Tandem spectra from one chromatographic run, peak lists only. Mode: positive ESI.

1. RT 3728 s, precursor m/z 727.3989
    Peak m/z    abundance
    181.2167           46
    239.2576           38
    340.0912          209
    341.1376          101
    342.1306          175
    351.3609          738
    353.4333          799
    454.4998           49
    591.4681           32
    596.9041           24
    601.7585           31
    667.7604           36
    668.6497           22
    683.6571           20
    708.6609           91
    710.3332          999

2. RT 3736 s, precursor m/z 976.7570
    Peak m/z    abundance
    632.9257          131
    633.8541          280
    634.8554          334
    652.8172           54
    768.6372           21
    796.8334           39
    811.7005           35
    835.0913           23
    837.4084           30
    916.9817           28
    919.0612           32
    941.1090           38
    958.9198          999
    959.7867           54

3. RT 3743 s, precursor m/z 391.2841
    Peak m/z    abundance
    113.0847          268
    148.9675          999
    166.9804          259
    261.0494          136
    279.1455          953
    373.3578           46

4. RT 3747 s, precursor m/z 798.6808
    Peak m/z    abundance
    184.0326          736
    185.0088          132
    186.0636           27
    591.6381           32
    615.7260           31
    618.8491          256
    636.7650           49
    656.8204           42
    657.7159          525
    675.8282           29
    737.8366           36
    738.7339          101
    739.7152          315
    740.6670           22
    754.7324           47
    755.6665          123
    765.6403           31
    780.1639          106
    780.8155          999
    781.7810           31

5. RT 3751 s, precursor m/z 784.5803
    Peak m/z    abundance
    183.9991           87
    392.3442           23
    393.3622           24
    483.4379           29
    579.6908           33
    600.6086           22
    601.6071          202
    643.6957           44
    724.6678          128
    725.6141          999
    749.7698           27

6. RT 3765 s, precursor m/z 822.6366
    Peak m/z    abundance
    183.9851          999
    510.5051           25
    639.7204           79
    681.6710          133
    762.6713          128
    763.7332          690
    779.6487          130
    804.8547           27

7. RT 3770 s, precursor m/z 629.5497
    Peak m/z    abundance
    262.3202          305
    264.3019          128
    271.2653          114
    284.3202           65
    289.3081           60
    313.2944           81
    341.3342          367
    345.3421          189
    355.3376          478
    356.3098          559
    377.3877           70
    383.3703          325
    384.3820          435
    395.3575          107
    411.4361          124
    412.4510          145
    440.4655          115
    467.5636           65
    468.5009          222
    523.6208           91
    524.5563          778
    537.6649           67
    552.6976           59
    555.6397           67
    571.6514           72
    610.6682          530
    611.6358          999
    612.6586          303

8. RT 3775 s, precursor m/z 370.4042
    Peak m/z    abundance
     85.0813          155
     88.9315          155
     98.0804          127
    130.9607          116
    132.0948          126
    156.1953          125
    160.1280          200
    174.2093          215
    193.0070          128
    216.2515          999
    217.2685          127
    220.2643          203
    227.1315          281
    242.7784          173
    244.2809          249
    258.1844          286
    259.2747          145
    281.1292          120
    282.1750          785
    292.3298          136
    310.3438          653
    312.1858          178
    314.1847          136
    325.4050          145
    328.1551          486
    329.1543          116
    334.4138          285
    343.2663          159

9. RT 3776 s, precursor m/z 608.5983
    Peak m/z    abundance
    309.3253           31
    496.4581           41
    548.7032           33
    550.5739           22
    551.4918           62
    552.4655          406
    553.3159           23
    573.6613           27
    590.6994          999
    591.6626          308

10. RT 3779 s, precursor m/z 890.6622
    Peak m/z    abundance
    184.0031          999
    478.4442           36
    504.4149          163
    505.4408           37
    506.4290          111
    522.4791           32
    580.6030           35
    605.4468           99
    606.3474          232
    608.3643           67
    626.5874           28
    707.6852           28
    779.0768           27
    784.8359           43
    788.9037           25
    803.6910          131
    804.8323           45
    805.7227           49
    808.7379           97
    825.9987           26
    830.5287           80
    831.8361           46
    832.8278           33
    847.3277           80
    863.9661           31
    871.9721           53
    872.8318          151
    873.8002           63

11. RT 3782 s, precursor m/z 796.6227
    Peak m/z    abundance
    184.0359          999
    184.8620           22
    435.4226           30
    613.6561           74
    615.7776           51
    641.7335           41
    655.7050          259
    736.7291          265
    737.6940          410
    753.6359          135
    778.9146           21

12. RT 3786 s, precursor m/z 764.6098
    Peak m/z    abundance
    184.0209          999
    185.0332          291
    185.9990          127
    579.6785           77
    623.6445           46
    639.7247           37
    640.8025           69
    704.6218           21
    746.9490           56

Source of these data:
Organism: Homo sapiens
MS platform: LTQ Orbitrap Velos
Sample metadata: time: 0 h; material: primary lung fibroblasts; method: lipidomics LC-MS/MS, positive mode, HSS T3, LTQ Orbitrap Velos; treatment: icMERS-CoV infection
Title: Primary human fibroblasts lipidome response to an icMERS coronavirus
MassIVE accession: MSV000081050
